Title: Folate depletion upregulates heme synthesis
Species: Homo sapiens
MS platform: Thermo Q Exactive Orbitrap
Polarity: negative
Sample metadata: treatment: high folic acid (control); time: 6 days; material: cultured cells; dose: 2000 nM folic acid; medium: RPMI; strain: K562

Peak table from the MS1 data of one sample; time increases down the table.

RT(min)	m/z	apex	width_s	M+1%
19.17	979.346	1.3e5	11	-
19.17	527.829	8.4e4	10	-
19.20	222.915	4.2e5	21	-
19.24	154.947	1.0e5	26	-
19.24	860.386	8.1e4	9	-
19.35	156.943	4.5e5	28	-
19.35	134.985	1.1e5	30	-
19.39	832.714	9.0e4	9	-
19.41	693.765	1.3e5	7	20
19.42	640.781	1.7e5	5	14
19.42	840.704	1.7e5	9	25
19.42	734.737	1.4e5	9	-
19.42	620.785	1.3e5	5	12
19.42	673.769	1.2e5	7	-
19.42	746.747	9.7e4	9	-
19.42	946.669	9.4e4	7	-
19.42	779.734	9.1e4	7	-
19.42	567.802	8.5e4	7	-
19.42	587.798	8.0e4	5	27
19.44	408.855	2.2e5	9	14
19.44	355.873	1.7e5	7	11
19.44	628.772	1.7e5	7	-
19.44	375.869	1.3e5	8	-
19.46	416.842	5.2e5	8	5
19.46	350.870	4.8e5	9	4
19.46	135.030	2.8e5	15	-
19.46	456.834	2.6e5	9	-
19.46	522.806	1.5e5	9	-
19.46	562.799	1.3e5	8	-
19.46	363.860	8.8e4	6	-
19.48	310.877	6.1e5	10	4
19.48	644.746	9.6e4	6	-
19.48	424.829	8.9e4	5	20
19.50	432.816	3.4e5	7	-
19.50	366.844	3.3e5	7	4
19.50	472.808	1.9e5	7	-
19.50	178.934	1.5e5	15	-
19.50	538.779	1.3e5	5	-
19.50	660.720	1.1e5	4	-
19.51	488.782	1.2e5	7	-
19.51	554.755	1.2e5	6	-
19.53	326.851	6.2e5	8	2
19.53	448.790	2.7e5	7	-
19.53	238.889	1.3e5	10	-
19.53	504.756	1.2e5	7	-
19.53	570.729	1.0e5	7	-
19.53	692.669	8.4e4	4	-
19.55	382.818	3.3e5	9	-
19.55	464.764	2.2e5	8	-
19.55	586.702	1.2e5	7	-
19.57	135.030	2.8e5	28	-
19.57	156.952	2.6e5	20	-
19.57	200.942	1.8e5	20	-
19.57	602.676	1.1e5	9	-
19.57	520.730	1.1e5	9	-
19.59	342.825	6.9e5	11	3
19.60	398.792	4.1e5	12	3
19.60	480.737	3.1e5	12	7
19.60	140.940	2.0e5	20	-
19.62	536.704	1.4e5	12	-
19.64	95.986	8.5e5	13	-
19.64	618.652	1.5e5	12	-
19.68	414.766	7.4e5	18	-
19.68	320.843	2.7e5	21	-
19.68	552.677	2.2e5	20	-
19.68	118.963	1.6e5	13	-
19.68	596.668	1.6e5	22	-
19.68	116.955	1.4e5	13	-
19.68	458.757	1.2e5	20	-
19.68	598.667	9.1e4	17	-
19.71	496.711	5.5e5	21	7
19.71	416.764	2.5e5	21	4
19.71	634.625	2.4e5	20	14
19.71	260.905	1.6e5	8	-
19.71	199.909	1.3e5	22	-
19.71	734.582	1.1e5	20	-
19.71	236.851	1.1e5	9	-
19.73	236.873	1.0e5	13	-
19.75	512.685	8.5e5	16	-
19.75	514.683	4.4e5	17	6
19.75	74.968	4.3e5	15	-
19.75	612.644	2.8e5	16	-
19.75	177.931	1.2e5	24	-
19.75	554.677	1.1e5	21	-
19.75	750.558	1.1e5	20	22
19.75	772.539	9.4e4	28	-
19.75	788.513	9.0e4	20	-
19.75	434.735	8.9e4	15	-
19.77	298.861	3.0e5	20	-
19.77	650.599	2.6e5	17	-
19.77	652.597	1.6e5	17	18
19.79	200.903	8.0e5	22	-
19.79	436.774	5.0e5	16	6
19.79	474.730	4.0e5	17	6
19.79	568.652	2.2e5	17	9
19.79	172.926	1.9e5	24	-
19.79	378.769	1.6e5	16	-
19.79	254.871	1.6e5	18	-
19.79	296.823	1.4e5	16	-
19.79	536.729	1.1e5	15	13
